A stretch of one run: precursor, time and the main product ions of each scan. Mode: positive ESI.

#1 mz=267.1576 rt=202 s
Masse 81.0704 Int. 397 / Masse 85.0653 Int. 324 / Masse 93.0702 Int. 382 / Masse 95.0859 Int. 407 / Masse 99.0444 Int. 623 / Masse 107.0858 Int. 398 / Masse 109.0650 Int. 392 / Masse 111.0807 Int. 321
Masse 121.1013 Int. 399 / Masse 123.0804 Int. 434 / Masse 135.0804 Int. 356 / Masse 167.1065 Int. 325 / Masse 189.1299 Int. 310 / Masse 191.1064 Int. 392 / Masse 209.1171 Int. 420 / Masse 231.1376 Int. 347
Masse 249.1520 Int. 592 / Masse 267.1570 Int. 999

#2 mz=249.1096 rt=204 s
Masse 85.0653 Int. 822 / Masse 93.0703 Int. 999 / Masse 99.0444 Int. 967 / Masse 105.0701 Int. 670 / Masse 107.0493 Int. 721 / Masse 107.0858 Int. 856 / Masse 109.0650 Int. 823 / Masse 121.1012 Int. 663
Masse 123.0805 Int. 753 / Masse 131.0855 Int. 853 / Masse 133.1012 Int. 735 / Masse 135.0804 Int. 650 / Masse 145.1010 Int. 830 / Masse 149.0960 Int. 701 / Masse 159.0803 Int. 681 / Masse 189.1270 Int. 678
Masse 191.1063 Int. 645 / Masse 231.1375 Int. 624

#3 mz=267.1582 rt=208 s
Masse 81.0704 Int. 423 / Masse 93.0703 Int. 475 / Masse 95.0859 Int. 447 / Masse 97.0652 Int. 410 / Masse 99.0444 Int. 686 / Masse 101.0600 Int. 471 / Masse 107.0858 Int. 538 / Masse 109.0650 Int. 377
Masse 121.1013 Int. 542 / Masse 123.0805 Int. 401 / Masse 181.1220 Int. 469 / Masse 183.1015 Int. 442 / Masse 191.1064 Int. 428 / Masse 209.1169 Int. 520 / Masse 231.1377 Int. 380 / Masse 249.1521 Int. 599
Masse 251.2118 Int. 357 / Masse 267.1617 Int. 999

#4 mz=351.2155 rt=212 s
Masse 93.0703 Int. 45 / Masse 95.0860 Int. 44 / Masse 99.0444 Int. 73 / Masse 107.0858 Int. 58 / Masse 109.0650 Int. 47 / Masse 121.1013 Int. 42 / Masse 123.0805 Int. 51 / Masse 125.0597 Int. 43
Masse 125.0962 Int. 54 / Masse 149.0960 Int. 55 / Masse 165.0909 Int. 49 / Masse 167.1065 Int. 50 / Masse 183.1014 Int. 83 / Masse 209.1168 Int. 75 / Masse 251.1249 Int. 62 / Masse 293.1740 Int. 123
Masse 333.2052 Int. 76 / Masse 351.2139 Int. 999

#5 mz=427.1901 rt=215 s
Masse 83.0497 Int. 662 / Masse 93.0703 Int. 559 / Masse 95.0496 Int. 704 / Masse 95.0859 Int. 488 / Masse 97.0652 Int. 458 / Masse 99.0444 Int. 999 / Masse 107.0858 Int. 713 / Masse 109.0650 Int. 763
Masse 123.0442 Int. 956 / Masse 123.0805 Int. 608 / Masse 125.0961 Int. 862 / Masse 127.0754 Int. 618 / Masse 135.0804 Int. 463 / Masse 149.0960 Int. 463 / Masse 151.0389 Int. 962 / Masse 177.0545 Int. 959
Masse 247.1327 Int. 610 / Masse 275.1275 Int. 880

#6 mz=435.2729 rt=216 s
Masse 81.0704 Int. 373 / Masse 95.0860 Int. 427 / Masse 99.0445 Int. 502 / Masse 107.0859 Int. 513 / Masse 109.0654 Int. 474 / Masse 109.1014 Int. 738 / Masse 125.0962 Int. 761 / Masse 155.1066 Int. 521
Masse 167.0702 Int. 747 / Masse 173.1174 Int. 890 / Masse 181.0494 Int. 490 / Masse 209.0808 Int. 373 / Masse 217.1430 Int. 620 / Masse 275.1484 Int. 456 / Masse 335.1826 Int. 614 / Masse 377.2311 Int. 999
Masse 417.2617 Int. 887 / Masse 419.2851 Int. 470

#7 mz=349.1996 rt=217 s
Masse 93.0703 Int. 56 / Masse 95.0859 Int. 51 / Masse 99.0444 Int. 91 / Masse 107.0857 Int. 63 / Masse 109.0651 Int. 55 / Masse 123.0806 Int. 53 / Masse 125.0961 Int. 51 / Masse 133.1011 Int. 40
Masse 149.0980 Int. 59 / Masse 165.0908 Int. 42 / Masse 175.0730 Int. 60 / Masse 183.1015 Int. 68 / Masse 209.1167 Int. 52 / Masse 233.1148 Int. 81 / Masse 293.1740 Int. 65 / Masse 315.2004 Int. 44
Masse 333.2112 Int. 74 / Masse 349.1983 Int. 999

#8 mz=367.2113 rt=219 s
Masse 81.0705 Int. 55 / Masse 93.0704 Int. 63 / Masse 95.0496 Int. 56 / Masse 95.0860 Int. 72 / Masse 97.0652 Int. 61 / Masse 99.0444 Int. 117 / Masse 101.0601 Int. 54 / Masse 107.0858 Int. 75
Masse 109.0650 Int. 68 / Masse 109.1015 Int. 52 / Masse 111.0807 Int. 54 / Masse 123.0805 Int. 81 / Masse 125.0961 Int. 63 / Masse 137.0959 Int. 55 / Masse 165.0909 Int. 50 / Masse 183.1016 Int. 50
Masse 349.2045 Int. 60 / Masse 367.2092 Int. 999

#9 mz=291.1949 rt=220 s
Masse 81.0704 Int. 671 / Masse 93.0703 Int. 679 / Masse 95.0860 Int. 737 / Masse 99.0444 Int. 878 / Masse 107.0858 Int. 999 / Masse 109.0651 Int. 783 / Masse 119.0857 Int. 707 / Masse 123.0805 Int. 918
Masse 125.0962 Int. 769 / Masse 127.1118 Int. 721 / Masse 133.1012 Int. 671 / Masse 135.0804 Int. 757 / Masse 145.1011 Int. 681 / Masse 147.1167 Int. 713 / Masse 149.0959 Int. 909 / Masse 163.1115 Int. 717
Masse 273.1891 Int. 809 / Masse 275.2049 Int. 783

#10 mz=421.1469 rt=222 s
Masse 81.0704 Int. 39 / Masse 93.0703 Int. 53 / Masse 95.0496 Int. 42 / Masse 95.0859 Int. 59 / Masse 97.0652 Int. 44 / Masse 99.0444 Int. 67 / Masse 107.0858 Int. 64 / Masse 109.0651 Int. 61
Masse 109.1026 Int. 43 / Masse 111.0820 Int. 47 / Masse 123.0437 Int. 65 / Masse 123.0805 Int. 47 / Masse 125.0961 Int. 66 / Masse 137.0598 Int. 42 / Masse 149.0961 Int. 46 / Masse 153.0909 Int. 47
Masse 167.0723 Int. 38 / Masse 421.1451 Int. 999

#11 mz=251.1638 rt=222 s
Masse 81.0704 Int. 341 / Masse 85.0653 Int. 467 / Masse 93.0703 Int. 842 / Masse 95.0859 Int. 353 / Masse 99.0444 Int. 360 / Masse 105.0702 Int. 298 / Masse 107.0858 Int. 423 / Masse 109.0650 Int. 420
Masse 111.0807 Int. 360 / Masse 123.0805 Int. 486 / Masse 125.0961 Int. 452 / Masse 133.1011 Int. 703 / Masse 147.1167 Int. 319 / Masse 151.1117 Int. 535 / Masse 169.1221 Int. 364 / Masse 175.1115 Int. 369
Masse 233.1533 Int. 390 / Masse 251.1670 Int. 999

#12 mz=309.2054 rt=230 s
Masse 93.0703 Int. 470 / Masse 95.0859 Int. 471 / Masse 99.0444 Int. 756 / Masse 99.0808 Int. 529 / Masse 107.0858 Int. 672 / Masse 109.0663 Int. 479 / Masse 109.1014 Int. 562 / Masse 121.1013 Int. 469
Masse 123.0806 Int. 721 / Masse 125.0961 Int. 740 / Masse 127.1118 Int. 527 / Masse 149.0960 Int. 510 / Masse 151.1116 Int. 483 / Masse 163.1116 Int. 435 / Masse 167.0701 Int. 621 / Masse 273.1893 Int. 431
Masse 291.1946 Int. 899 / Masse 309.2089 Int. 999

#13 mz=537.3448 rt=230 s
Masse 81.0705 Int. 26 / Masse 93.0703 Int. 32 / Masse 95.0496 Int. 29 / Masse 95.0859 Int. 35 / Masse 97.0652 Int. 24 / Masse 99.0444 Int. 26 / Masse 107.0857 Int. 41 / Masse 109.0651 Int. 33
Masse 119.0857 Int. 25 / Masse 123.0805 Int. 29 / Masse 125.0962 Int. 50 / Masse 135.0804 Int. 24 / Masse 137.0596 Int. 43 / Masse 143.1066 Int. 25 / Masse 149.0961 Int. 33 / Masse 177.0549 Int. 26
Masse 519.3331 Int. 40 / Masse 537.3417 Int. 999

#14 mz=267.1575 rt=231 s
Masse 81.0704 Int. 105 / Masse 85.0653 Int. 89 / Masse 93.0703 Int. 106 / Masse 95.0859 Int. 119 / Masse 97.0651 Int. 83 / Masse 99.0445 Int. 108 / Masse 107.0858 Int. 152 / Masse 109.0650 Int. 97
Masse 109.1015 Int. 88 / Masse 111.0807 Int. 82 / Masse 121.1014 Int. 106 / Masse 123.0806 Int. 110 / Masse 139.1117 Int. 84 / Masse 149.0960 Int. 87 / Masse 209.1171 Int. 160 / Masse 231.1379 Int. 96
Masse 249.1522 Int. 127 / Masse 267.1563 Int. 999

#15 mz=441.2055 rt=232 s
Masse 81.0704 Int. 543 / Masse 83.0497 Int. 492 / Masse 93.0703 Int. 665 / Masse 95.0495 Int. 554 / Masse 95.0859 Int. 679 / Masse 97.0652 Int. 484 / Masse 99.0444 Int. 910 / Masse 107.0858 Int. 785
Masse 109.0649 Int. 711 / Masse 109.1014 Int. 514 / Masse 111.0806 Int. 556 / Masse 121.1013 Int. 560 / Masse 123.0806 Int. 634 / Masse 125.0962 Int. 999 / Masse 133.1012 Int. 664 / Masse 149.0961 Int. 491
Masse 153.0910 Int. 576 / Masse 163.1115 Int. 467

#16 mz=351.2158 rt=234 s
Masse 81.0705 Int. 70 / Masse 85.0653 Int. 80 / Masse 93.0703 Int. 93 / Masse 95.0860 Int. 94 / Masse 99.0444 Int. 129 / Masse 107.0859 Int. 109 / Masse 109.0651 Int. 109 / Masse 119.0858 Int. 70
Masse 121.1028 Int. 69 / Masse 123.0805 Int. 118 / Masse 125.0962 Int. 84 / Masse 137.0960 Int. 70 / Masse 149.0980 Int. 72 / Masse 151.1116 Int. 71 / Masse 165.0909 Int. 89 / Masse 209.1201 Int. 74
Masse 333.2107 Int. 85 / Masse 351.2141 Int. 999

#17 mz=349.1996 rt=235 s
Masse 81.0704 Int. 91 / Masse 85.0653 Int. 103 / Masse 93.0703 Int. 119 / Masse 95.0860 Int. 127 / Masse 99.0444 Int. 207 / Masse 107.0858 Int. 131 / Masse 109.0651 Int. 177 / Masse 109.1015 Int. 98
Masse 111.0808 Int. 90 / Masse 119.0856 Int. 102 / Masse 123.0806 Int. 148 / Masse 125.0962 Int. 121 / Masse 135.0804 Int. 112 / Masse 149.0959 Int. 105 / Masse 165.0907 Int. 113 / Masse 173.1193 Int. 119
Masse 333.2105 Int. 99 / Masse 349.2041 Int. 999

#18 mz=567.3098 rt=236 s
Masse 93.0703 Int. 531 / Masse 95.0496 Int. 640 / Masse 97.0651 Int. 580 / Masse 99.0445 Int. 774 / Masse 107.0870 Int. 698 / Masse 109.0650 Int. 620 / Masse 123.0820 Int. 682 / Masse 125.0962 Int. 839
Masse 135.0804 Int. 548 / Masse 137.0597 Int. 854 / Masse 149.0961 Int. 662 / Masse 151.0749 Int. 540 / Masse 165.0900 Int. 616 / Masse 167.0701 Int. 750 / Masse 184.0730 Int. 999 / Masse 251.1295 Int. 744
Masse 265.1403 Int. 539 / Masse 351.1831 Int. 767

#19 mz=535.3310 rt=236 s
Masse 93.0702 Int. 26 / Masse 95.0495 Int. 28 / Masse 99.0445 Int. 28 / Masse 107.0857 Int. 31 / Masse 109.0651 Int. 28 / Masse 123.0805 Int. 30 / Masse 125.0961 Int. 53 / Masse 135.0805 Int. 25
Masse 137.0596 Int. 49 / Masse 251.1250 Int. 34 / Masse 309.1661 Int. 55 / Masse 335.1828 Int. 40 / Masse 379.2091 Int. 28 / Masse 419.2441 Int. 50 / Masse 477.2860 Int. 41 / Masse 517.3176 Int. 49
Masse 519.3370 Int. 27 / Masse 535.3281 Int. 999

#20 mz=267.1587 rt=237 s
Masse 81.0704 Int. 306 / Masse 85.0654 Int. 226 / Masse 93.0703 Int. 281 / Masse 95.0860 Int. 279 / Masse 99.0444 Int. 410 / Masse 107.0858 Int. 314 / Masse 109.0651 Int. 269 / Masse 111.0807 Int. 236
Masse 119.0857 Int. 223 / Masse 121.1013 Int. 282 / Masse 123.0805 Int. 260 / Masse 145.1011 Int. 221 / Masse 167.1066 Int. 217 / Masse 191.1066 Int. 268 / Masse 209.1173 Int. 446 / Masse 231.1378 Int. 308
Masse 249.1522 Int. 434 / Masse 267.1618 Int. 999

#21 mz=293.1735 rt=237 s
Masse 81.0704 Int. 236 / Masse 93.0703 Int. 260 / Masse 95.0859 Int. 293 / Masse 99.0444 Int. 383 / Masse 99.0808 Int. 257 / Masse 105.0702 Int. 207 / Masse 107.0858 Int. 359 / Masse 109.0651 Int. 223
Masse 119.0857 Int. 242 / Masse 121.1013 Int. 206 / Masse 123.0806 Int. 307 / Masse 127.1118 Int. 212 / Masse 133.1011 Int. 241 / Masse 147.1168 Int. 242 / Masse 149.0961 Int. 252 / Masse 275.1678 Int. 201
Masse 275.2046 Int. 223 / Masse 293.1768 Int. 999

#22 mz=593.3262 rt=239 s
Masse 81.0704 Int. 541 / Masse 83.0498 Int. 465 / Masse 93.0703 Int. 492 / Masse 95.0495 Int. 598 / Masse 95.0859 Int. 491 / Masse 99.0444 Int. 574 / Masse 107.0859 Int. 582 / Masse 109.0651 Int. 651
Masse 111.0809 Int. 484 / Masse 123.0806 Int. 506 / Masse 125.0962 Int. 992 / Masse 149.0962 Int. 467 / Masse 151.0750 Int. 481 / Masse 167.0702 Int. 987 / Masse 184.0735 Int. 600 / Masse 227.1307 Int. 538
Masse 379.2090 Int. 999 / Masse 479.2613 Int. 604

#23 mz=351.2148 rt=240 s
Masse 81.0704 Int. 48 / Masse 85.0654 Int. 46 / Masse 93.0713 Int. 49 / Masse 95.0859 Int. 91 / Masse 99.0444 Int. 79 / Masse 107.0858 Int. 70 / Masse 109.0651 Int. 56 / Masse 109.1015 Int. 44
Masse 111.0819 Int. 44 / Masse 123.0805 Int. 72 / Masse 125.0963 Int. 50 / Masse 133.1013 Int. 44 / Masse 135.0805 Int. 47 / Masse 149.0962 Int. 44 / Masse 163.1116 Int. 45 / Masse 183.1017 Int. 48
Masse 333.2107 Int. 56 / Masse 351.2141 Int. 999

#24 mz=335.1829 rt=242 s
Masse 81.0705 Int. 91 / Masse 85.0653 Int. 74 / Masse 93.0703 Int. 105 / Masse 95.0859 Int. 110 / Masse 99.0444 Int. 101 / Masse 105.0702 Int. 65 / Masse 107.0858 Int. 104 / Masse 109.0651 Int. 89
Masse 109.1015 Int. 66 / Masse 111.0806 Int. 80 / Masse 119.0857 Int. 86 / Masse 121.1014 Int. 62 / Masse 123.0806 Int. 97 / Masse 125.0961 Int. 107 / Masse 133.1011 Int. 93 / Masse 149.0960 Int. 66
Masse 151.1116 Int. 112 / Masse 335.1876 Int. 999

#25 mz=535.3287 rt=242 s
Masse 93.0703 Int. 33 / Masse 95.0859 Int. 36 / Masse 107.0858 Int. 41 / Masse 109.0651 Int. 33 / Masse 123.0806 Int. 41 / Masse 125.0963 Int. 58 / Masse 133.1011 Int. 30 / Masse 137.0596 Int. 42
Masse 143.1066 Int. 31 / Masse 149.0960 Int. 37 / Masse 309.1663 Int. 41 / Masse 335.1826 Int. 59 / Masse 379.2089 Int. 33 / Masse 393.2274 Int. 39 / Masse 419.2451 Int. 38 / Masse 477.2870 Int. 40
Masse 517.3184 Int. 40 / Masse 535.3283 Int. 999

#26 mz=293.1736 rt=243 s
Masse 81.0704 Int. 397 / Masse 93.0703 Int. 454 / Masse 95.0495 Int. 382 / Masse 95.0859 Int. 587 / Masse 99.0444 Int. 567 / Masse 99.0808 Int. 441 / Masse 107.0858 Int. 647 / Masse 109.0651 Int. 420
Masse 109.1015 Int. 405 / Masse 121.1013 Int. 402 / Masse 123.0805 Int. 466 / Masse 127.1118 Int. 486 / Masse 133.1011 Int. 408 / Masse 147.1167 Int. 425 / Masse 149.0960 Int. 597 / Masse 151.1116 Int. 401
Masse 209.1170 Int. 550 / Masse 293.1773 Int. 999

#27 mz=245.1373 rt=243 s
Masse 79.0548 Int. 96 / Masse 81.0704 Int. 106 / Masse 83.0861 Int. 242 / Masse 93.0703 Int. 84 / Masse 97.1016 Int. 829 / Masse 107.0858 Int. 249 / Masse 109.1014 Int. 82 / Masse 115.0757 Int. 118
Masse 124.0871 Int. 237 / Masse 125.0962 Int. 999 / Masse 126.0995 Int. 94 / Masse 135.0821 Int. 108 / Masse 143.1066 Int. 81 / Masse 153.0909 Int. 93 / Masse 171.1014 Int. 178 / Masse 189.1120 Int. 871
Masse 190.1154 Int. 93 / Masse 227.1310 Int. 183

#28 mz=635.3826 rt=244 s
Masse 79.0548 Int. 86 / Masse 81.0704 Int. 90 / Masse 83.0497 Int. 77 / Masse 93.0703 Int. 97 / Masse 95.0496 Int. 103 / Masse 97.0653 Int. 76 / Masse 97.1016 Int. 84 / Masse 107.0858 Int. 115
Masse 109.0651 Int. 85 / Masse 123.0807 Int. 82 / Masse 125.0962 Int. 173 / Masse 135.0805 Int. 77 / Masse 153.0906 Int. 83 / Masse 189.1133 Int. 118 / Masse 213.1112 Int. 84 / Masse 227.1273 Int. 176
Masse 245.1379 Int. 79 / Masse 635.3780 Int. 999

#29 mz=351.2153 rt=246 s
Masse 81.0704 Int. 36 / Masse 93.0703 Int. 49 / Masse 95.0495 Int. 36 / Masse 95.0860 Int. 54 / Masse 97.0653 Int. 30 / Masse 99.0445 Int. 57 / Masse 107.0858 Int. 57 / Masse 109.0663 Int. 38
Masse 109.1014 Int. 29 / Masse 111.0808 Int. 31 / Masse 119.0858 Int. 31 / Masse 121.1012 Int. 32 / Masse 123.0805 Int. 55 / Masse 125.0962 Int. 41 / Masse 135.0804 Int. 32 / Masse 167.1066 Int. 33
Masse 333.2047 Int. 40 / Masse 351.2140 Int. 999

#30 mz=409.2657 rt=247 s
Masse 81.0704 Int. 292 / Masse 83.0497 Int. 357 / Masse 85.0661 Int. 273 / Masse 93.0713 Int. 336 / Masse 95.0496 Int. 334 / Masse 95.0859 Int. 347 / Masse 99.0444 Int. 530 / Masse 107.0857 Int. 460
Masse 109.0650 Int. 364 / Masse 109.1015 Int. 273 / Masse 119.0857 Int. 274 / Masse 121.1013 Int. 288 / Masse 123.0805 Int. 474 / Masse 125.0961 Int. 556 / Masse 127.1117 Int. 328 / Masse 149.0959 Int. 301
Masse 155.1066 Int. 283 / Masse 409.2634 Int. 999

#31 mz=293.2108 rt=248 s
Masse 81.0704 Int. 582 / Masse 93.0703 Int. 797 / Masse 95.0495 Int. 697 / Masse 95.0859 Int. 681 / Masse 99.0444 Int. 632 / Masse 99.0808 Int. 584 / Masse 105.0702 Int. 497 / Masse 107.0858 Int. 989
Masse 109.1014 Int. 554 / Masse 119.0857 Int. 562 / Masse 121.1013 Int. 511 / Masse 123.0806 Int. 698 / Masse 125.0961 Int. 531 / Masse 127.1118 Int. 708 / Masse 133.1011 Int. 585 / Masse 149.0960 Int. 603
Masse 151.1116 Int. 999 / Masse 275.2047 Int. 594

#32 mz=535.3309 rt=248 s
Masse 99.0445 Int. 45 / Masse 107.0857 Int. 54 / Masse 109.0652 Int. 42 / Masse 111.0808 Int. 49 / Masse 123.0807 Int. 41 / Masse 125.0963 Int. 83 / Masse 135.0806 Int. 40 / Masse 137.0597 Int. 51
Masse 149.0958 Int. 43 / Masse 184.0731 Int. 44 / Masse 227.1271 Int. 51 / Masse 335.1824 Int. 70 / Masse 379.2088 Int. 38 / Masse 393.2267 Int. 49 / Masse 419.2410 Int. 61 / Masse 477.2815 Int. 59
Masse 517.3199 Int. 49 / Masse 535.3281 Int. 999

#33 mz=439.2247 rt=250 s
Masse 81.0704 Int. 794 / Masse 83.0861 Int. 585 / Masse 93.0703 Int. 699 / Masse 95.0496 Int. 946 / Masse 95.0860 Int. 923 / Masse 99.0444 Int. 700 / Masse 107.0859 Int. 824 / Masse 109.0651 Int. 746
Masse 111.0807 Int. 595 / Masse 119.0857 Int. 592 / Masse 121.1013 Int. 642 / Masse 123.0805 Int. 578 / Masse 125.0962 Int. 999 / Masse 143.0855 Int. 587 / Masse 149.0960 Int. 791 / Masse 163.1117 Int. 643
Masse 213.1118 Int. 692 / Masse 227.1274 Int. 855

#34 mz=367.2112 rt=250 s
Masse 81.0704 Int. 308 / Masse 93.0703 Int. 330 / Masse 95.0496 Int. 272 / Masse 95.0859 Int. 401 / Masse 97.0652 Int. 245 / Masse 99.0445 Int. 512 / Masse 107.0858 Int. 390 / Masse 109.0650 Int. 355
Masse 111.0806 Int. 245 / Masse 119.0857 Int. 264 / Masse 123.0807 Int. 321 / Masse 125.0962 Int. 280 / Masse 135.0803 Int. 258 / Masse 149.0959 Int. 233 / Masse 151.1117 Int. 245 / Masse 165.0909 Int. 232
Masse 349.1986 Int. 238 / Masse 367.2079 Int. 999

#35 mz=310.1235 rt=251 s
Masse 82.9897 Int. 42 / Masse 95.0859 Int. 44 / Masse 99.0444 Int. 38 / Masse 99.0807 Int. 44 / Masse 100.0219 Int. 487 / Masse 109.1014 Int. 39 / Masse 116.0166 Int. 394 / Masse 118.0322 Int. 436
Masse 125.0961 Int. 43 / Masse 139.1116 Int. 51 / Masse 151.1116 Int. 42 / Masse 155.1064 Int. 38 / Masse 166.9561 Int. 999 / Masse 167.9592 Int. 41 / Masse 223.0185 Int. 63 / Masse 254.0607 Int. 39
Masse 275.1998 Int. 47 / Masse 293.2102 Int. 108

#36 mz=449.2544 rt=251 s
Masse 81.0712 Int. 90 / Masse 93.0703 Int. 93 / Masse 95.0495 Int. 82 / Masse 95.0859 Int. 116 / Masse 99.0444 Int. 121 / Masse 107.0859 Int. 128 / Masse 109.0651 Int. 96 / Masse 119.0871 Int. 88
Masse 123.0805 Int. 102 / Masse 125.0962 Int. 159 / Masse 137.0597 Int. 141 / Masse 149.0980 Int. 82 / Masse 191.1050 Int. 104 / Masse 193.1203 Int. 173 / Masse 227.1308 Int. 120 / Masse 333.0942 Int. 185
Masse 351.2205 Int. 120 / Masse 449.2587 Int. 999

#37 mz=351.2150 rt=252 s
Masse 81.0704 Int. 110 / Masse 93.0703 Int. 130 / Masse 95.0860 Int. 130 / Masse 99.0444 Int. 121 / Masse 107.0858 Int. 156 / Masse 109.0650 Int. 95 / Masse 109.1014 Int. 91 / Masse 111.0808 Int. 75
Masse 119.0871 Int. 78 / Masse 121.1013 Int. 84 / Masse 123.0806 Int. 108 / Masse 125.0961 Int. 89 / Masse 133.1012 Int. 87 / Masse 135.0803 Int. 79 / Masse 149.0959 Int. 82 / Masse 165.0907 Int. 94
Masse 333.2112 Int. 82 / Masse 351.2139 Int. 999

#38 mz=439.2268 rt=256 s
Masse 81.0712 Int. 545 / Masse 93.0713 Int. 647 / Masse 95.0496 Int. 601 / Masse 95.0859 Int. 999 / Masse 99.0445 Int. 636 / Masse 107.0859 Int. 744 / Masse 109.0650 Int. 597 / Masse 109.1027 Int. 629
Masse 111.0819 Int. 470 / Masse 119.0871 Int. 546 / Masse 123.0805 Int. 559 / Masse 125.0962 Int. 753 / Masse 133.1029 Int. 557 / Masse 149.0962 Int. 549 / Masse 163.1116 Int. 572 / Masse 211.0940 Int. 633
Masse 227.1313 Int. 556 / Masse 251.1295 Int. 531

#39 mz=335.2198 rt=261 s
Masse 81.0705 Int. 755 / Masse 85.0652 Int. 527 / Masse 93.0703 Int. 869 / Masse 95.0859 Int. 888 / Masse 99.0444 Int. 580 / Masse 107.0858 Int. 999 / Masse 109.0650 Int. 555 / Masse 109.1014 Int. 626
Masse 111.0807 Int. 478 / Masse 119.0856 Int. 601 / Masse 121.1013 Int. 672 / Masse 123.0805 Int. 706 / Masse 125.0961 Int. 770 / Masse 127.0770 Int. 490 / Masse 133.1011 Int. 621 / Masse 149.0981 Int. 694
Masse 151.1115 Int. 682 / Masse 317.2149 Int. 834

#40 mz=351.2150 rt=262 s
Masse 81.0704 Int. 210 / Masse 93.0703 Int. 375 / Masse 95.0496 Int. 176 / Masse 95.0859 Int. 270 / Masse 99.0444 Int. 258 / Masse 99.0809 Int. 168 / Masse 107.0858 Int. 259 / Masse 109.0651 Int. 203
Masse 109.1015 Int. 161 / Masse 111.0806 Int. 163 / Masse 119.0858 Int. 175 / Masse 121.1013 Int. 162 / Masse 123.0805 Int. 223 / Masse 125.0962 Int. 207 / Masse 133.1012 Int. 179 / Masse 151.1116 Int. 183
Masse 333.2049 Int. 174 / Masse 351.2201 Int. 999

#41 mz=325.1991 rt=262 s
Masse 81.0704 Int. 879 / Masse 83.0497 Int. 631 / Masse 93.0703 Int. 840 / Masse 95.0860 Int. 999 / Masse 99.0444 Int. 865 / Masse 99.0809 Int. 696 / Masse 107.0858 Int. 882 / Masse 109.0651 Int. 736
Masse 109.1015 Int. 716 / Masse 119.0858 Int. 566 / Masse 123.0805 Int. 679 / Masse 125.0976 Int. 582 / Masse 135.0806 Int. 578 / Masse 137.0960 Int. 562 / Masse 153.0930 Int. 562 / Masse 154.1224 Int. 954
Masse 289.1842 Int. 651 / Masse 307.1951 Int. 682

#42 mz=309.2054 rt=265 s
Masse 81.0704 Int. 376 / Masse 93.0703 Int. 452 / Masse 95.0859 Int. 467 / Masse 99.0444 Int. 999 / Masse 99.0808 Int. 382 / Masse 107.0858 Int. 501 / Masse 109.0650 Int. 418 / Masse 109.1015 Int. 365
Masse 121.1013 Int. 335 / Masse 123.0805 Int. 476 / Masse 125.0962 Int. 490 / Masse 127.1118 Int. 452 / Masse 133.1011 Int. 344 / Masse 155.1064 Int. 336 / Masse 205.1220 Int. 623 / Masse 223.1324 Int. 516
Masse 291.1942 Int. 769 / Masse 309.2091 Int. 540

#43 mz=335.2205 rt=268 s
Masse 81.0714 Int. 356 / Masse 85.0663 Int. 304 / Masse 93.0715 Int. 417 / Masse 95.0872 Int. 475 / Masse 99.0457 Int. 288 / Masse 107.0873 Int. 636 / Masse 109.0666 Int. 368 / Masse 109.1029 Int. 290
Masse 119.0873 Int. 286 / Masse 121.1031 Int. 303 / Masse 123.0823 Int. 452 / Masse 125.0980 Int. 999 / Masse 133.1032 Int. 402 / Masse 147.1190 Int. 300 / Masse 151.1140 Int. 409 / Masse 167.1092 Int. 375
Masse 295.1383 Int. 535 / Masse 317.2170 Int. 499

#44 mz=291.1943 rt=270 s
Masse 81.0704 Int. 714 / Masse 93.0703 Int. 752 / Masse 95.0860 Int. 637 / Masse 99.0445 Int. 590 / Masse 99.0809 Int. 631 / Masse 107.0858 Int. 888 / Masse 109.0651 Int. 636 / Masse 109.1014 Int. 692
Masse 119.0857 Int. 638 / Masse 121.1013 Int. 642 / Masse 123.0820 Int. 739 / Masse 125.0962 Int. 746 / Masse 133.1029 Int. 608 / Masse 135.0804 Int. 938 / Masse 149.0960 Int. 694 / Masse 151.1116 Int. 679
Masse 273.1893 Int. 623 / Masse 275.2049 Int. 999

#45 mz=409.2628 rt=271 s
Masse 81.0704 Int. 282 / Masse 85.0653 Int. 225 / Masse 93.0702 Int. 364 / Masse 95.0495 Int. 220 / Masse 95.0860 Int. 390 / Masse 99.0444 Int. 469 / Masse 107.0858 Int. 462 / Masse 109.0650 Int. 361
Masse 109.1026 Int. 304 / Masse 119.0856 Int. 232 / Masse 121.1011 Int. 251 / Masse 123.0806 Int. 296 / Masse 125.0962 Int. 508 / Masse 127.1118 Int. 256 / Masse 163.1118 Int. 269 / Masse 205.1222 Int. 294
Masse 223.1323 Int. 286 / Masse 409.2635 Int. 999

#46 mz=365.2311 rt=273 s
Masse 81.0704 Int. 94 / Masse 85.0654 Int. 70 / Masse 93.0703 Int. 88 / Masse 95.0497 Int. 72 / Masse 95.0860 Int. 115 / Masse 99.0444 Int. 128 / Masse 99.0808 Int. 78 / Masse 107.0859 Int. 102
Masse 109.0651 Int. 95 / Masse 109.1015 Int. 84 / Masse 111.0807 Int. 79 / Masse 119.0859 Int. 74 / Masse 123.0806 Int. 118 / Masse 125.0962 Int. 86 / Masse 133.1013 Int. 77 / Masse 135.0806 Int. 75
Masse 149.0981 Int. 68 / Masse 365.2361 Int. 999

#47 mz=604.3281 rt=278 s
Masse 81.0713 Int. 235 / Masse 83.0870 Int. 268 / Masse 95.0871 Int. 265 / Masse 97.1028 Int. 340 / Masse 107.0872 Int. 225 / Masse 123.0823 Int. 541 / Masse 125.0980 Int. 644 / Masse 139.0773 Int. 210
Masse 153.0934 Int. 211 / Masse 175.0995 Int. 279 / Masse 189.1154 Int. 627 / Masse 213.1160 Int. 677 / Masse 227.1321 Int. 999 / Masse 383.2155 Int. 333 / Masse 399.2109 Int. 340 / Masse 413.2269 Int. 325
Masse 569.3118 Int. 579 / Masse 570.3144 Int. 244

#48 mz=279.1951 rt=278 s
Masse 81.0704 Int. 819 / Masse 93.0703 Int. 601 / Masse 95.0859 Int. 999 / Masse 99.0808 Int. 372 / Masse 107.0858 Int. 696 / Masse 109.0650 Int. 491 / Masse 109.1014 Int. 732 / Masse 111.1170 Int. 546
Masse 121.1013 Int. 629 / Masse 125.0598 Int. 943 / Masse 127.1117 Int. 481 / Masse 133.0648 Int. 386 / Masse 133.1012 Int. 408 / Masse 135.1168 Int. 480 / Masse 149.1323 Int. 376 / Masse 165.0911 Int. 375
Masse 183.1018 Int. 360 / Masse 261.1891 Int. 367

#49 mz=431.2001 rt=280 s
Masse 107.0858 Int. 38 / Masse 111.0442 Int. 38 / Masse 125.0962 Int. 30 / Masse 129.0546 Int. 35 / Masse 133.0648 Int. 999 / Masse 134.0681 Int. 113 / Masse 151.0752 Int. 35 / Masse 297.1327 Int. 48

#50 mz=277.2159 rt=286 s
Masse 81.0704 Int. 945 / Masse 91.0546 Int. 449 / Masse 93.0703 Int. 775 / Masse 95.0859 Int. 999 / Masse 99.0808 Int. 361 / Masse 105.0702 Int. 638 / Masse 107.0858 Int. 724 / Masse 109.0650 Int. 610
Masse 109.1014 Int. 599 / Masse 119.0857 Int. 455 / Masse 121.1012 Int. 601 / Masse 133.1012 Int. 545 / Masse 135.1168 Int. 543 / Masse 147.1167 Int. 372 / Masse 149.0961 Int. 393 / Masse 149.1324 Int. 360
Masse 151.1115 Int. 349 / Masse 163.1117 Int. 411

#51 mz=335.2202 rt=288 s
Masse 81.0704 Int. 86 / Masse 85.0653 Int. 66 / Masse 93.0703 Int. 95 / Masse 95.0859 Int. 107 / Masse 99.0808 Int. 69 / Masse 107.0857 Int. 100 / Masse 109.0650 Int. 80 / Masse 109.1014 Int. 68
Masse 111.0806 Int. 62 / Masse 119.0856 Int. 69 / Masse 121.1012 Int. 75 / Masse 123.0803 Int. 74 / Masse 125.0962 Int. 118 / Masse 133.1011 Int. 77 / Masse 136.0522 Int. 69 / Masse 151.1114 Int. 67
Masse 317.2155 Int. 75 / Masse 335.2187 Int. 999

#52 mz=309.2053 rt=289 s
Masse 81.0704 Int. 372 / Masse 93.0703 Int. 437 / Masse 95.0858 Int. 418 / Masse 99.0444 Int. 999 / Masse 99.0808 Int. 253 / Masse 107.0858 Int. 341 / Masse 109.1014 Int. 292 / Masse 119.0857 Int. 216
Masse 121.1012 Int. 254 / Masse 123.0806 Int. 351 / Masse 125.0962 Int. 310 / Masse 133.1011 Int. 222 / Masse 147.1167 Int. 207 / Masse 149.0959 Int. 209 / Masse 193.1222 Int. 230 / Masse 291.1949 Int. 550
Masse 293.2151 Int. 219 / Masse 309.2036 Int. 784

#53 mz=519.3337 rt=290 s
Masse 81.0704 Int. 50 / Masse 83.0497 Int. 35 / Masse 93.0702 Int. 55 / Masse 95.0494 Int. 33 / Masse 95.0859 Int. 72 / Masse 97.0652 Int. 39 / Masse 99.0444 Int. 36 / Masse 107.0859 Int. 78
Masse 109.0650 Int. 38 / Masse 109.1014 Int. 57 / Masse 111.0805 Int. 38 / Masse 119.0856 Int. 40 / Masse 121.1012 Int. 41 / Masse 123.0805 Int. 44 / Masse 125.0960 Int. 72 / Masse 133.1012 Int. 40
Masse 149.0960 Int. 41 / Masse 519.3323 Int. 999

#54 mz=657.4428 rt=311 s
Masse 81.0704 Int. 727 / Masse 83.0861 Int. 439 / Masse 93.0703 Int. 599 / Masse 95.0859 Int. 990 / Masse 97.1015 Int. 525 / Masse 107.0858 Int. 999 / Masse 109.1014 Int. 900 / Masse 119.0858 Int. 492
Masse 121.1013 Int. 623 / Masse 123.0805 Int. 406 / Masse 125.0961 Int. 847 / Masse 133.1012 Int. 474 / Masse 137.1324 Int. 507 / Masse 189.1143 Int. 598 / Masse 227.1306 Int. 829 / Masse 259.1693 Int. 759
Masse 469.3327 Int. 411 / Masse 657.4493 Int. 544

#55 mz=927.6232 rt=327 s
Masse 81.0705 Int. 14 / Masse 89.0602 Int. 11 / Masse 93.0703 Int. 12 / Masse 95.0495 Int. 9 / Masse 95.0860 Int. 16 / Masse 97.0651 Int. 8 / Masse 97.1015 Int. 12 / Masse 107.0858 Int. 15
Masse 109.0651 Int. 10 / Masse 109.1015 Int. 11 / Masse 121.1013 Int. 10 / Masse 123.0806 Int. 12 / Masse 125.0962 Int. 20 / Masse 149.0960 Int. 10 / Masse 163.1112 Int. 9 / Masse 189.1143 Int. 9
Masse 227.1271 Int. 15 / Masse 927.6226 Int. 999

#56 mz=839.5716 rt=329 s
Masse 81.0704 Int. 6 / Masse 89.0601 Int. 13 / Masse 95.0859 Int. 8 / Masse 107.0858 Int. 7 / Masse 109.1014 Int. 5 / Masse 125.0961 Int. 6 / Masse 133.0859 Int. 8 / Masse 184.0731 Int. 11
Masse 227.1308 Int. 6 / Masse 839.5694 Int. 999

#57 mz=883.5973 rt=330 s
Masse 81.0704 Int. 11 / Masse 89.0602 Int. 8 / Masse 93.0703 Int. 8 / Masse 95.0860 Int. 12 / Masse 97.1015 Int. 7 / Masse 107.0859 Int. 10 / Masse 109.1015 Int. 10 / Masse 121.1012 Int. 6
Masse 123.0804 Int. 7 / Masse 125.0961 Int. 11 / Masse 133.1011 Int. 6 / Masse 149.0958 Int. 6 / Masse 184.0732 Int. 7 / Masse 189.1146 Int. 6 / Masse 227.1305 Int. 11 / Masse 883.5958 Int. 999

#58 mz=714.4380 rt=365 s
Masse 89.0601 Int. 39 / Masse 589.4278 Int. 999 / Masse 590.4310 Int. 382 / Masse 591.4338 Int. 53 / Masse 633.4535 Int. 167 / Masse 634.4571 Int. 164 / Masse 635.4600 Int. 42

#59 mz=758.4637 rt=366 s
Masse 633.3547 Int. 36 / Masse 633.4541 Int. 999 / Masse 634.4576 Int. 420 / Masse 635.4603 Int. 60 / Masse 677.4799 Int. 105 / Masse 678.4835 Int. 104

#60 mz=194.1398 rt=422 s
Masse 83.0609 Int. 270 / Masse 85.0765 Int. 460 / Masse 89.0602 Int. 375 / Masse 97.0764 Int. 375 / Masse 109.0763 Int. 350 / Masse 110.0716 Int. 602 / Masse 111.0919 Int. 864 / Masse 112.0872 Int. 999
Masse 124.0871 Int. 311 / Masse 136.0868 Int. 906 / Masse 138.1026 Int. 400 / Masse 149.0819 Int. 479 / Masse 150.1024 Int. 327 / Masse 151.0974 Int. 382 / Masse 152.1199 Int. 319 / Masse 153.1131 Int. 576
Masse 177.1133 Int. 741 / Masse 194.1425 Int. 877

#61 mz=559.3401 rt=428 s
Masse 85.0774 Int. 53 / Masse 95.0505 Int. 43 / Masse 127.0228 Int. 42 / Masse 128.9245 Int. 48 / Masse 149.0982 Int. 61 / Masse 183.0840 Int. 49 / Masse 204.9539 Int. 100 / Masse 222.9645 Int. 694
Masse 223.9668 Int. 64 / Masse 224.9642 Int. 39 / Masse 261.0176 Int. 49 / Masse 278.9849 Int. 37 / Masse 278.9991 Int. 51 / Masse 279.0270 Int. 999 / Masse 280.0300 Int. 134 / Masse 281.0287 Int. 59
Masse 335.0892 Int. 145 / Masse 336.0995 Int. 37

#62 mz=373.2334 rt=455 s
Masse 90.9772 Int. 701 / Masse 180.1560 Int. 33 / Masse 283.2666 Int. 42 / Masse 327.1921 Int. 55 / Masse 327.2267 Int. 999 / Masse 328.2305 Int. 263 / Masse 353.0809 Int. 31 / Masse 357.3355 Int. 33

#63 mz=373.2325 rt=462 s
Masse 80.9489 Int. 37 / Masse 90.9771 Int. 671 / Masse 315.1994 Int. 33 / Masse 327.2266 Int. 999 / Masse 328.2300 Int. 278 / Masse 373.2365 Int. 373

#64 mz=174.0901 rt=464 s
Masse 82.0539 Int. 216 / Masse 92.0383 Int. 302 / Masse 93.0460 Int. 119 / Masse 94.0540 Int. 134 / Masse 95.0616 Int. 110 / Masse 107.9684 Int. 268 / Masse 118.0879 Int. 240 / Masse 132.0567 Int. 101
Masse 133.0650 Int. 375 / Masse 133.0774 Int. 104 / Masse 134.0715 Int. 557 / Masse 135.0685 Int. 134 / Masse 135.0807 Int. 563 / Masse 148.0884 Int. 152 / Masse 150.9772 Int. 110 / Masse 151.9407 Int. 151
Masse 158.0733 Int. 211 / Masse 174.0918 Int. 999

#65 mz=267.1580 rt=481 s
Masse 84.9608 Int. 54 / Masse 99.0454 Int. 156 / Masse 107.0865 Int. 42 / Masse 109.0658 Int. 50 / Masse 109.1022 Int. 43 / Masse 121.1024 Int. 51 / Masse 188.8976 Int. 44 / Masse 192.9126 Int. 51
Masse 209.1171 Int. 156 / Masse 216.8908 Int. 510 / Masse 220.8861 Int. 81 / Masse 220.9091 Int. 247 / Masse 231.1409 Int. 52 / Masse 234.9012 Int. 337 / Masse 244.8857 Int. 999 / Masse 245.8907 Int. 111
Masse 249.1513 Int. 130 / Masse 267.1564 Int. 688

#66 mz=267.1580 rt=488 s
Masse 84.9610 Int. 50 / Masse 95.0868 Int. 92 / Masse 99.0454 Int. 113 / Masse 109.0658 Int. 49 / Masse 149.0973 Int. 50 / Masse 189.1286 Int. 58 / Masse 191.1081 Int. 43 / Masse 207.1395 Int. 42
Masse 209.1176 Int. 77 / Masse 215.8970 Int. 41 / Masse 216.8909 Int. 524 / Masse 226.8764 Int. 41 / Masse 234.9010 Int. 315 / Masse 243.8925 Int. 109 / Masse 244.8857 Int. 999 / Masse 245.8903 Int. 112
Masse 249.1511 Int. 116 / Masse 267.1562 Int. 861

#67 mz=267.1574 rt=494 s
Masse 81.0709 Int. 116 / Masse 93.0706 Int. 69 / Masse 95.0866 Int. 44 / Masse 99.0454 Int. 158 / Masse 123.0814 Int. 57 / Masse 167.1082 Int. 53 / Masse 189.1286 Int. 64 / Masse 191.1083 Int. 65
Masse 209.1201 Int. 138 / Masse 216.8941 Int. 426 / Masse 226.8780 Int. 55 / Masse 231.1391 Int. 48 / Masse 234.9011 Int. 298 / Masse 243.8924 Int. 49 / Masse 244.8856 Int. 999 / Masse 245.8904 Int. 148
Masse 249.1522 Int. 177 / Masse 267.1560 Int. 981

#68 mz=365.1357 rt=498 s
Masse 90.9781 Int. 999 / Masse 91.9235 Int. 105 / Masse 91.9532 Int. 87 / Masse 117.8565 Int. 95 / Masse 220.9367 Int. 144 / Masse 343.8859 Int. 183

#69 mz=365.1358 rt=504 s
Masse 86.9012 Int. 124 / Masse 90.9772 Int. 999 / Masse 103.9090 Int. 144 / Masse 137.9689 Int. 136 / Masse 220.9361 Int. 284 / Masse 233.1112 Int. 161 / Masse 304.2961 Int. 158

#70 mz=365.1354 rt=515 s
Masse 90.9771 Int. 999 / Masse 198.8423 Int. 130 / Masse 220.9368 Int. 162 / Masse 339.7904 Int. 142

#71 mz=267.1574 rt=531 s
Masse 95.0869 Int. 146 / Masse 97.0660 Int. 44 / Masse 99.0451 Int. 100 / Masse 99.0815 Int. 43 / Masse 109.0661 Int. 57 / Masse 125.0613 Int. 50 / Masse 139.0769 Int. 38 / Masse 165.0941 Int. 45
Masse 189.1301 Int. 48 / Masse 209.1194 Int. 139 / Masse 216.8913 Int. 365 / Masse 226.8803 Int. 45 / Masse 234.9054 Int. 240 / Masse 243.8930 Int. 50 / Masse 244.8858 Int. 744 / Masse 245.8890 Int. 75
Masse 249.1521 Int. 166 / Masse 267.1561 Int. 999

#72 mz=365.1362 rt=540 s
Masse 90.9778 Int. 999 / Masse 209.0830 Int. 184

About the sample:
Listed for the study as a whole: Homo sapiens, environmental samples
MS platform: Orbitrap (Q-Exactive)
Preparation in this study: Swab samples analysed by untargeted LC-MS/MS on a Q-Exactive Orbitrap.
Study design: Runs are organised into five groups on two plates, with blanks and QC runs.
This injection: material: swab
